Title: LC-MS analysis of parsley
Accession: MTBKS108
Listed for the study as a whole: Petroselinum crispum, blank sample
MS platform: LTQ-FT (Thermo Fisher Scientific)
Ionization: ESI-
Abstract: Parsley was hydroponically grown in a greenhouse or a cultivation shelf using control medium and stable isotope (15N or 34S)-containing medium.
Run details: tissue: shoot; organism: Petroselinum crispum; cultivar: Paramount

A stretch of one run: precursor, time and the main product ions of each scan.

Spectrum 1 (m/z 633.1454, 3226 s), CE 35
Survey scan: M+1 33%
STRONG [over 40%] at m/z 589.1006.
MEDIUM [10 to 40%] at m/z 615.3401	614.2172.
WEAK [up to 10%] at m/z 545.2208	573.3564.

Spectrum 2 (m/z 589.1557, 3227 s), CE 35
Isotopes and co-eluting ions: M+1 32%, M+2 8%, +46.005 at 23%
STRONG [over 40%] at m/z 253.0106.
MEDIUM [10 to 40%] at m/z 295.0743	547.0994.

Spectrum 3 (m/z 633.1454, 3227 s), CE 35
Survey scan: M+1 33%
STRONG [over 40%] at m/z 615.2751	616.2600	587.0598.
MEDIUM [10 to 40%] at m/z 573.2747	472.3041	590.3289	574.5984	589.0294	505.3734	591.6414	470.3165	489.1902	469.4757	546.2994.

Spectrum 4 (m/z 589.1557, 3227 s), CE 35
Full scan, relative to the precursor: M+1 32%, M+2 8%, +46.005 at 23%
STRONG [over 40%] at m/z 253.1018.
MEDIUM [10 to 40%] at m/z 295.0868	547.1044.
WEAK [up to 10%] at m/z 254.0997	457.0472.

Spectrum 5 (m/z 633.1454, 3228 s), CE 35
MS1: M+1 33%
STRONG [over 40%] at m/z 299.1633.
MEDIUM [10 to 40%] at m/z 593.2386	284.0135.
WEAK [up to 10%] at m/z 575.1456	341.1664.

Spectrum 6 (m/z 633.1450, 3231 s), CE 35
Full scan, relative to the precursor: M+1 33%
STRONG [over 40%] at m/z 589.2679.
MEDIUM [10 to 40%] at m/z 545.1727	615.2928	588.6600	614.3168.
WEAK [up to 10%] at m/z 570.1698	470.2718	573.2905	469.1843.

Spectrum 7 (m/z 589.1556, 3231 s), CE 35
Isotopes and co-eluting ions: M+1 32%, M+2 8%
STRONG [over 40%] at m/z 253.0224.
MEDIUM [10 to 40%] at m/z 295.0369	547.0709.

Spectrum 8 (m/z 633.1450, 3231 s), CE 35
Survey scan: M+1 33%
STRONG [over 40%] at m/z 546.2798	615.1732	616.2303	589.4520	587.1550.
MEDIUM [10 to 40%] at m/z 613.4985	545.1367	572.1777	592.3988	574.3691	590.4093	573.2505	472.2618	535.6203.

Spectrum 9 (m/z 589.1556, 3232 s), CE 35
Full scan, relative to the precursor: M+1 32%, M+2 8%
STRONG [over 40%] at m/z 253.0961.
MEDIUM [10 to 40%] at m/z 295.1089	254.0849.
WEAK [up to 10%] at m/z 547.0783	457.0432.

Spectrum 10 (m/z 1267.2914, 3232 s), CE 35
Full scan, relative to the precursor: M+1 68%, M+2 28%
STRONG [over 40%] at m/z 1107.0020	1222.1720	1223.2544	1106.1315	832.2837.
MEDIUM [10 to 40%] at m/z 1244.5477	1204.4841	606.3910	1218.0229	676.3478	1230.4294	1249.2424	1086.2136	862.3516.

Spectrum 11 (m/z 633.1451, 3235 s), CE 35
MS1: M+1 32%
STRONG [over 40%] at m/z 546.0433.
MEDIUM [10 to 40%] at m/z 616.2814	590.2201	587.2468	615.2090	571.5629.
WEAK [up to 10%] at m/z 611.5279	574.4334	589.3535	570.5633	558.2359	321.3971	585.9312	564.0346.

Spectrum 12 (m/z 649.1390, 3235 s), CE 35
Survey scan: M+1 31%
STRONG [over 40%] at m/z 473.3429.
MEDIUM [10 to 40%] at m/z 605.1558	313.2385	589.2380	631.4409.
WEAK [up to 10%] at m/z 587.2628	630.6504	588.1817	455.3003	607.1931	606.3770.

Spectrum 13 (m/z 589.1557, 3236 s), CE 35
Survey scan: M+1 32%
STRONG [over 40%] at m/z 253.0880.
MEDIUM [10 to 40%] at m/z 295.0755	547.1168.
WEAK [up to 10%] at m/z 254.1716	457.0558.

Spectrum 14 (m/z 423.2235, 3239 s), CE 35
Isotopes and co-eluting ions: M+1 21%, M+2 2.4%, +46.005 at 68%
STRONG [over 40%] at m/z 291.1989.
WEAK [up to 10%] at m/z 161.0377.

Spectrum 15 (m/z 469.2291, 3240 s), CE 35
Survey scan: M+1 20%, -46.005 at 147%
STRONG [over 40%] at m/z 423.2509.
MEDIUM [10 to 40%] at m/z 325.0779.
WEAK [up to 10%] at m/z 336.1317.

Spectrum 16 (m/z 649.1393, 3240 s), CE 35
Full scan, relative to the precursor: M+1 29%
STRONG [over 40%] at m/z 473.2345	605.1552.
MEDIUM [10 to 40%] at m/z 631.2243	313.2264	588.1986	589.3047	630.3218.
WEAK [up to 10%] at m/z 587.1961	607.1619	606.1636	455.4045.

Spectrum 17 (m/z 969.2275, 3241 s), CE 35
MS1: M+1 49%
STRONG [over 40%] at m/z 925.0901	950.6826	908.4150	291.1679	822.2260	642.8634	544.8110	807.2296	836.3669	851.6198	881.2986.
MEDIUM [10 to 40%] at m/z 474.0865	909.5338	907.6968.

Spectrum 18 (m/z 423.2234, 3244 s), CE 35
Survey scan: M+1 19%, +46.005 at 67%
STRONG [over 40%] at m/z 291.1317.
MEDIUM [10 to 40%] at m/z 160.9980.

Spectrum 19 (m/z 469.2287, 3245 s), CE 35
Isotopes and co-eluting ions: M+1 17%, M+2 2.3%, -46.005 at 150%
STRONG [over 40%] at m/z 423.2877.
WEAK [up to 10%] at m/z 325.1618.

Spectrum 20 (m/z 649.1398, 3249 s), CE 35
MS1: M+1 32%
STRONG [over 40%] at m/z 473.2653	632.3301	631.2589	606.2286.
MEDIUM [10 to 40%] at m/z 474.4344	500.1473	314.1698	605.3464	608.1411	587.3580	481.9091	627.6577.
WEAK [up to 10%] at m/z 487.0426	590.2607.

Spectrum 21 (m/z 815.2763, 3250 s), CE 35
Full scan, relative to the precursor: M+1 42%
STRONG [over 40%] at m/z 507.2488	549.2633.
MEDIUM [10 to 40%] at m/z 343.1588	587.1365	591.1604.
WEAK [up to 10%] at m/z 651.2366	545.3091	633.1652.

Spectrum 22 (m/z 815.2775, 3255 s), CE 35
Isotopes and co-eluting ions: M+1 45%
STRONG [over 40%] at m/z 507.1801	549.2828.
MEDIUM [10 to 40%] at m/z 343.1267	591.1807.
WEAK [up to 10%] at m/z 587.2779	545.1714	548.6583	651.1304	633.1545	771.0686	283.0979	573.1368.

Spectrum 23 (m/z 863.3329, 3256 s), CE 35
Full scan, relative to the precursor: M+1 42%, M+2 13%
STRONG [over 40%] at m/z 545.2331	563.1691	845.3224.
MEDIUM [10 to 40%] at m/z 269.0402	803.2307	593.3954.
WEAK [up to 10%] at m/z 317.3066.

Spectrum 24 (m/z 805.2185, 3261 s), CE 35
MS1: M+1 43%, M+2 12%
STRONG [over 40%] at m/z 761.2842.

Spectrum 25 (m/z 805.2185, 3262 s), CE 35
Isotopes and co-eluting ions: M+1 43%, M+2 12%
STRONG [over 40%] at m/z 762.4068	761.7841.
MEDIUM [10 to 40%] at m/z 788.0667.
WEAK [up to 10%] at m/z 630.3099	626.4008	773.6557	745.3528	589.2067	790.5065	644.0500.

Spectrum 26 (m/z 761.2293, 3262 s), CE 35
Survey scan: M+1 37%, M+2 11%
STRONG [over 40%] at m/z 587.1528.
MEDIUM [10 to 40%] at m/z 605.1745.
WEAK [up to 10%] at m/z 269.0647.

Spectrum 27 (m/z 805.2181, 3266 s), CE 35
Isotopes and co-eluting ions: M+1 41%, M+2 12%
STRONG [over 40%] at m/z 761.1937.

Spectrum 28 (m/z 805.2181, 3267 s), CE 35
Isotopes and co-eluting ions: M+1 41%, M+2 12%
STRONG [over 40%] at m/z 761.1906.

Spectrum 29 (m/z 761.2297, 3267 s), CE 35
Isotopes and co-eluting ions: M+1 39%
STRONG [over 40%] at m/z 587.2197.
MEDIUM [10 to 40%] at m/z 605.2245.
WEAK [up to 10%] at m/z 269.1277.

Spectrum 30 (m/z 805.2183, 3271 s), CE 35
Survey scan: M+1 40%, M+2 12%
STRONG [over 40%] at m/z 761.1544.

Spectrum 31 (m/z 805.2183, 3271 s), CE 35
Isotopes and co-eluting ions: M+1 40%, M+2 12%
STRONG [over 40%] at m/z 761.2207.

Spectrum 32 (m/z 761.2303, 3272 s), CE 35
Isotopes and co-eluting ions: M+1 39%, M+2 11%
STRONG [over 40%] at m/z 587.1341.
MEDIUM [10 to 40%] at m/z 605.1400.
WEAK [up to 10%] at m/z 269.1370.

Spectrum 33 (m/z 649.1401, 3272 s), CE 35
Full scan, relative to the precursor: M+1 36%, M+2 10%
STRONG [over 40%] at m/z 499.2377	589.2665	607.2203	605.0970	313.2085	631.2962	473.3196.
MEDIUM [10 to 40%] at m/z 481.4164	630.2299	606.1063	603.2337	355.1781	563.4529	480.7663.

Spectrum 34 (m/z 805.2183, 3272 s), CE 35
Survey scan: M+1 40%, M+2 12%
STRONG [over 40%] at m/z 763.1187.
WEAK [up to 10%] at m/z 789.2878	759.1352	761.3054	788.5638	661.1061.

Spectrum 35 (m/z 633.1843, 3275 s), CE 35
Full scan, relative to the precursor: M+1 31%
STRONG [over 40%] at m/z 545.2206.
WEAK [up to 10%] at m/z 563.2279.

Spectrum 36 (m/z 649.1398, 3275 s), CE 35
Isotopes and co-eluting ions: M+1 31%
STRONG [over 40%] at m/z 605.3548	631.3921	589.3127	313.2101	604.5386	603.1662	607.1978.
MEDIUM [10 to 40%] at m/z 588.2411	606.1430	481.1508	473.1439	587.3688	630.3493.
WEAK [up to 10%] at m/z 499.1983.

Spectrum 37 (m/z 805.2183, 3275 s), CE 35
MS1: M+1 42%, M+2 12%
STRONG [over 40%] at m/z 763.0743.
MEDIUM [10 to 40%] at m/z 789.2069.
WEAK [up to 10%] at m/z 761.1197	661.3882	774.2477	759.2960	775.3575	717.3040.

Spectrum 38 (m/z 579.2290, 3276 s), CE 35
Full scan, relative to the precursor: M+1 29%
STRONG [over 40%] at m/z 535.3043.

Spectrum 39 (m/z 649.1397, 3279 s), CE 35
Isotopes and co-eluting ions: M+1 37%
STRONG [over 40%] at m/z 605.2699	604.4866.
MEDIUM [10 to 40%] at m/z 588.0537	606.1582	631.3387.
WEAK [up to 10%] at m/z 313.2178	589.1071	607.2819	630.1982.

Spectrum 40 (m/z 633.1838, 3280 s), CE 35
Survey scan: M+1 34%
STRONG [over 40%] at m/z 545.1924.
WEAK [up to 10%] at m/z 563.2730.

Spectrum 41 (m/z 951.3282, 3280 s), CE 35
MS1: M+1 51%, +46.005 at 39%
STRONG [over 40%] at m/z 433.2123.
MEDIUM [10 to 40%] at m/z 397.1777	299.0847	426.9534.
WEAK [up to 10%] at m/z 355.0953	775.3543	295.3536	284.1547	294.7468.

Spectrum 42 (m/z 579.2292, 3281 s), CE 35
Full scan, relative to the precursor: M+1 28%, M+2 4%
STRONG [over 40%] at m/z 535.2398.
WEAK [up to 10%] at m/z 532.2961	533.3900.

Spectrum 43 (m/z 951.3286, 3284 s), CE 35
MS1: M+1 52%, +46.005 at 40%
STRONG [over 40%] at m/z 433.1841.
MEDIUM [10 to 40%] at m/z 355.1606	299.1509	397.2048.
WEAK [up to 10%] at m/z 283.9896	426.9653	775.3176	907.2645.

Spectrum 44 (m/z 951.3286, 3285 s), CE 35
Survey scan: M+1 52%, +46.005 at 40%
STRONG [over 40%] at m/z 434.3134	433.2313.
MEDIUM [10 to 40%] at m/z 355.0145	397.1235	299.0629	300.1917.
WEAK [up to 10%] at m/z 776.3692	398.2631	908.4361	284.1115	295.0857	548.1003	427.2061	285.0942.

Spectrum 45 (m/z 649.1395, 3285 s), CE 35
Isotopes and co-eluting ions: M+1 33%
STRONG [over 40%] at m/z 606.0787.
MEDIUM [10 to 40%] at m/z 632.1879	614.4207	631.3998	532.2040	590.1514	313.0994	627.6833	571.3417	314.1859	505.4443	589.2557	472.5521.
WEAK [up to 10%] at m/z 613.2863.

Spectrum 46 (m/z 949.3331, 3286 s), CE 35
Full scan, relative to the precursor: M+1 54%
STRONG [over 40%] at m/z 587.1753	931.2541	905.3901	605.0774	889.2722.
MEDIUM [10 to 40%] at m/z 299.1956	862.4387	907.1401	887.2520.
WEAK [up to 10%] at m/z 913.0814	903.2112	772.9394	306.3393	521.4754.

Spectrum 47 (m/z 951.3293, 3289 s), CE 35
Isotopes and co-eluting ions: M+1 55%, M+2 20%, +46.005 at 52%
STRONG [over 40%] at m/z 433.2538.
MEDIUM [10 to 40%] at m/z 299.0415.
WEAK [up to 10%] at m/z 427.1329	355.0777	397.1989	907.2238	775.4581	284.0742	295.0681.

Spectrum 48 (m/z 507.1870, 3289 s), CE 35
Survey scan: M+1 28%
STRONG [over 40%] at m/z 199.0338	343.1588	163.0183	283.0622.
MEDIUM [10 to 40%] at m/z 241.1601	155.1717	253.0755.
WEAK [up to 10%] at m/z 279.2610	213.0327	223.1973	345.1732	181.0881.

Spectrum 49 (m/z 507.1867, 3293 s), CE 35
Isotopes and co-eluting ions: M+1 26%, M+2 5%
STRONG [over 40%] at m/z 199.1430	343.1505	162.9500	283.0426.
MEDIUM [10 to 40%] at m/z 241.1053	155.0965	253.0735.
WEAK [up to 10%] at m/z 223.1425	325.1662	461.4085	279.3208.

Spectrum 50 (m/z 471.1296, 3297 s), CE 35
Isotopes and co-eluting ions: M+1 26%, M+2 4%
STRONG [over 40%] at m/z 307.1339	162.9659	427.1349.
WEAK [up to 10%] at m/z 145.0120.

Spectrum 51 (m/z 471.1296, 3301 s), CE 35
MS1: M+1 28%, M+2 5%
STRONG [over 40%] at m/z 307.1144	162.9919	427.1789.
WEAK [up to 10%] at m/z 325.1114.

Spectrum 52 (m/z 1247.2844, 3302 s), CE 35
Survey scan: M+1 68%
STRONG [over 40%] at m/z 1203.3315.
MEDIUM [10 to 40%] at m/z 1160.9003	1202.5946	667.0584.
WEAK [up to 10%] at m/z 1229.8655	1207.2581	1161.6807	873.9479.

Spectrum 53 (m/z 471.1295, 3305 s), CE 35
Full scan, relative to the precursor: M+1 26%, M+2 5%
STRONG [over 40%] at m/z 307.0539	162.9828	427.2251.
WEAK [up to 10%] at m/z 325.1092	144.9951.

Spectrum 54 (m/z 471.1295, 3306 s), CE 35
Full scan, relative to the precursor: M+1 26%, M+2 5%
STRONG [over 40%] at m/z 308.1262	428.0906	307.1894	163.0484.
MEDIUM [10 to 40%] at m/z 164.0144.
WEAK [up to 10%] at m/z 144.9046.

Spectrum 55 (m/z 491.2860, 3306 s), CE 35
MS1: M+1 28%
STRONG [over 40%] at m/z 449.3184	431.3253.
WEAK [up to 10%] at m/z 287.2733.

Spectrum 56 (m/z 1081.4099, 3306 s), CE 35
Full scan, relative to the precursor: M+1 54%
STRONG [over 40%] at m/z 587.1794	905.0074	1037.4995	905.6710	1063.2766.
MEDIUM [10 to 40%] at m/z 605.1770	1039.4746	823.2245	1021.3955	563.1161	351.3887	855.3845	505.1072	985.6464.

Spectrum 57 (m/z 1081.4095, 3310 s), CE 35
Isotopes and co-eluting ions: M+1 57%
STRONG [over 40%] at m/z 905.3785	563.3561	605.2390.
MEDIUM [10 to 40%] at m/z 1037.3312	587.1862	545.2535	725.3008	493.4709	883.3032	908.1714	527.1492	769.0938	621.2867	1021.6838.

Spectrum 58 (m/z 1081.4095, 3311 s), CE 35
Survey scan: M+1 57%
STRONG [over 40%] at m/z 1037.5044	1038.4972	996.2537	906.5156	1064.0659.
MEDIUM [10 to 40%] at m/z 905.5819	903.2465	589.1591	563.1565	869.9591	933.4000	605.3977	993.5309	1013.7946.

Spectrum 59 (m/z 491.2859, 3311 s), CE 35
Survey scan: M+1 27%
STRONG [over 40%] at m/z 449.3342	431.3042.
WEAK [up to 10%] at m/z 287.3462.

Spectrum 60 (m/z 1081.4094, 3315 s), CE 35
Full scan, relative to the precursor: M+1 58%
STRONG [over 40%] at m/z 563.1562.
MEDIUM [10 to 40%] at m/z 1037.3981	587.3042	905.2487	463.3004	635.3005	1051.3845	1021.4827	774.7357	1063.1887.
WEAK [up to 10%] at m/z 309.2928	545.2358	650.4567	904.4855.

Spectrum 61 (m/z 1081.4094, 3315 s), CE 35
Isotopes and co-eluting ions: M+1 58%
STRONG [over 40%] at m/z 1037.8777	563.1848	564.3354.
MEDIUM [10 to 40%] at m/z 545.3043	906.3809	1064.0670	1038.6360	587.1211	637.2391	905.2988	1063.1555	517.1392	605.0842	817.0873.

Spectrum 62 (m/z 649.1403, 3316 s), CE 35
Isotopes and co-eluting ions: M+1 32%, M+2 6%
STRONG [over 40%] at m/z 605.1348.
WEAK [up to 10%] at m/z 473.2420	630.2431	631.2354	313.1900	606.1896	588.3571.

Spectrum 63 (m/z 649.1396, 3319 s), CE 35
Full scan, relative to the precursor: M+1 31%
STRONG [over 40%] at m/z 605.1634.
WEAK [up to 10%] at m/z 630.3119	473.3853	606.2186.

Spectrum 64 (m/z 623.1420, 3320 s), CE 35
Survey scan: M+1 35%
STRONG [over 40%] at m/z 323.1012	299.0638	285.1190	579.1889.
MEDIUM [10 to 40%] at m/z 315.1132	605.1766	417.2159	284.0895	399.1298.
WEAK [up to 10%] at m/z 461.1857	447.1180	300.0596	373.2041	271.1345.

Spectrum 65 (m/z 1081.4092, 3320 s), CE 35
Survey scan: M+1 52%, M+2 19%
STRONG [over 40%] at m/z 1038.3607	563.1281.
MEDIUM [10 to 40%] at m/z 564.1534	1021.5012	587.1831	693.3829	545.1855	1034.3866	1009.9407	900.0443.
WEAK [up to 10%] at m/z 474.3350	905.4137	1064.2620	546.2869.

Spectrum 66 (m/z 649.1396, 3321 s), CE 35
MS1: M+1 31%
STRONG [over 40%] at m/z 606.2156	473.4017.
MEDIUM [10 to 40%] at m/z 632.4490	631.2884	628.5219	605.3366	612.2218	630.6436	313.8486.
WEAK [up to 10%] at m/z 474.3510	608.3904	588.6285	634.4227	472.3748.

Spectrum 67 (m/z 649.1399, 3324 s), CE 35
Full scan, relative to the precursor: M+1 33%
STRONG [over 40%] at m/z 605.1374.

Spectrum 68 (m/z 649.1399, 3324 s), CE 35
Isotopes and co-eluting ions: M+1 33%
STRONG [over 40%] at m/z 473.3986	631.4920.
MEDIUM [10 to 40%] at m/z 606.3731	589.3967	564.1464	518.3683	605.3742	521.4090	627.4783	587.3632.
WEAK [up to 10%] at m/z 590.3492	546.0604	298.7029	341.0979.

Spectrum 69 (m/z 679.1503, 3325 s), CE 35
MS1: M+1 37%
STRONG [over 40%] at m/z 635.1012.
MEDIUM [10 to 40%] at m/z 503.4366.

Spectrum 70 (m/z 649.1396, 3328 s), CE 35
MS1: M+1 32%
STRONG [over 40%] at m/z 473.2704.
MEDIUM [10 to 40%] at m/z 631.3638	606.3569	632.2310	605.2173	474.3476	589.3781	399.2784	620.8317	313.2209	608.3868.
WEAK [up to 10%] at m/z 416.3357	563.3506	564.1662.

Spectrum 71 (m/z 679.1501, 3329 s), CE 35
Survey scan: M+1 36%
STRONG [over 40%] at m/z 635.0904.
MEDIUM [10 to 40%] at m/z 503.2925.
WEAK [up to 10%] at m/z 328.1394	327.0836	661.4047.

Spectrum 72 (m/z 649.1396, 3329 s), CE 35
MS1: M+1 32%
STRONG [over 40%] at m/z 475.3950	633.3898	589.5868.
MEDIUM [10 to 40%] at m/z 632.7778	417.2170	315.1398	474.3408	636.1283	605.2288	607.4673	470.3973	606.4858	591.2639	489.2184.

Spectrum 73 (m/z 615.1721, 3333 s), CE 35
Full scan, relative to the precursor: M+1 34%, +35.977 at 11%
STRONG [over 40%] at m/z 427.2288	469.1370	471.1978.
MEDIUM [10 to 40%] at m/z 509.2098	425.1399	571.2145	307.1422.
WEAK [up to 10%] at m/z 597.3219	513.0804	349.1957	451.1857.

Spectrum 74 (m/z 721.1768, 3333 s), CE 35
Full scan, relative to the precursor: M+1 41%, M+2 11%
STRONG [over 40%] at m/z 677.2556.
MEDIUM [10 to 40%] at m/z 676.6235.
WEAK [up to 10%] at m/z 546.1940.

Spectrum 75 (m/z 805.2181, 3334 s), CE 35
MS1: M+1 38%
STRONG [over 40%] at m/z 761.2416.

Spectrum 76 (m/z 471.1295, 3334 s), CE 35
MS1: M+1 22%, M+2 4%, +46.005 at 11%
STRONG [over 40%] at m/z 307.1870	427.1930.
MEDIUM [10 to 40%] at m/z 163.1138.
WEAK [up to 10%] at m/z 325.1782	453.1696.

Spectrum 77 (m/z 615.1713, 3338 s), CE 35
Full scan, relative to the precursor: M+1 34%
STRONG [over 40%] at m/z 427.3058	469.1498.
MEDIUM [10 to 40%] at m/z 471.1601	509.2598	425.1427	571.1452	307.2020.
WEAK [up to 10%] at m/z 513.1328	349.2200	451.1819.

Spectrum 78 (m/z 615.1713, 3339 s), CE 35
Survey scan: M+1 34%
STRONG [over 40%] at m/z 428.2503	470.1786	427.2394	469.2410.
MEDIUM [10 to 40%] at m/z 510.2170	472.2181	426.1374	471.1002	425.1936	572.1063	509.2481	307.1676.
WEAK [up to 10%] at m/z 308.1611	514.2259.

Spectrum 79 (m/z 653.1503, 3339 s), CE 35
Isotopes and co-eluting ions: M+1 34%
STRONG [over 40%] at m/z 323.1604	315.1364	329.0776.
MEDIUM [10 to 40%] at m/z 477.1567	314.0474	300.1588.
WEAK [up to 10%] at m/z 509.1899	299.0797.

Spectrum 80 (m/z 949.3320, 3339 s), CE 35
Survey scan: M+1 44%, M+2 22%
STRONG [over 40%] at m/z 905.2465	679.2166	815.3556	743.3680.
MEDIUM [10 to 40%] at m/z 889.3644	699.3304	755.4968	757.4812	664.0728	401.2507	865.1451	306.2921	933.1298	859.3956.

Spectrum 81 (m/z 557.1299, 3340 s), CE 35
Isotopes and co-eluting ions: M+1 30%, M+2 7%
STRONG [over 40%] at m/z 513.0511.
WEAK [up to 10%] at m/z 471.1379.

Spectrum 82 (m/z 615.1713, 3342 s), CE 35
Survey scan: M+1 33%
STRONG [over 40%] at m/z 427.2106	469.1694	471.1624.
MEDIUM [10 to 40%] at m/z 509.2744	425.1022	571.1741	307.1880.
WEAK [up to 10%] at m/z 513.0705	451.2239	349.1641.

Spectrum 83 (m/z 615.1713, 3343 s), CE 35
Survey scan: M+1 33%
STRONG [over 40%] at m/z 428.1747	470.2297	427.2907	469.2814	472.1172.
MEDIUM [10 to 40%] at m/z 510.1993	426.1819	425.1094	471.1561	509.3086	572.1370	307.1740.
WEAK [up to 10%] at m/z 514.1453	308.1558.

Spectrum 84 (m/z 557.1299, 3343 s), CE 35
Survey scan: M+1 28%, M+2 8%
STRONG [over 40%] at m/z 513.0888.
WEAK [up to 10%] at m/z 471.1985	349.1906.

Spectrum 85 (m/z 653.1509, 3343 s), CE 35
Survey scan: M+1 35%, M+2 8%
STRONG [over 40%] at m/z 323.1276	315.0874	329.0857.
MEDIUM [10 to 40%] at m/z 477.2309	300.1028.
WEAK [up to 10%] at m/z 314.0876	509.0702	609.1311.

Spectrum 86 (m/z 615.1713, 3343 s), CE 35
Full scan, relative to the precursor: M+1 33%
STRONG [over 40%] at m/z 471.1940	473.1505	429.2385.
MEDIUM [10 to 40%] at m/z 427.1826	428.2548	470.2441	511.2475	515.1125	469.1780	555.2260	327.3036	573.1931	599.2950	472.1130.

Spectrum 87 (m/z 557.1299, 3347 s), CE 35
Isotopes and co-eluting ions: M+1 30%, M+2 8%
STRONG [over 40%] at m/z 513.0699.
WEAK [up to 10%] at m/z 471.2044	349.0897.

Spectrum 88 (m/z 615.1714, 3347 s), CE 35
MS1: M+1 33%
STRONG [over 40%] at m/z 470.2126	428.2151	427.2455	469.2010.
MEDIUM [10 to 40%] at m/z 510.2911	472.1700	471.2200	426.1367	572.2825	425.1249	509.4518.
WEAK [up to 10%] at m/z 307.2231	308.1742	514.2004.

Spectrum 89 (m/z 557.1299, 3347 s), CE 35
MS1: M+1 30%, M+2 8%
STRONG [over 40%] at m/z 513.0928.
MEDIUM [10 to 40%] at m/z 514.1921.

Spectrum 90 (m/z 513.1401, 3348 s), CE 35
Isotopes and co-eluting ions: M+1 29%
STRONG [over 40%] at m/z 349.0889	469.2540	162.9623.
WEAK [up to 10%] at m/z 325.1973.

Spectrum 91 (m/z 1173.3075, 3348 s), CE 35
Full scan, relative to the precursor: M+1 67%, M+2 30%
STRONG [over 40%] at m/z 1113.2888	1011.6133.
MEDIUM [10 to 40%] at m/z 547.3208	445.0651	1129.1650	951.2639.
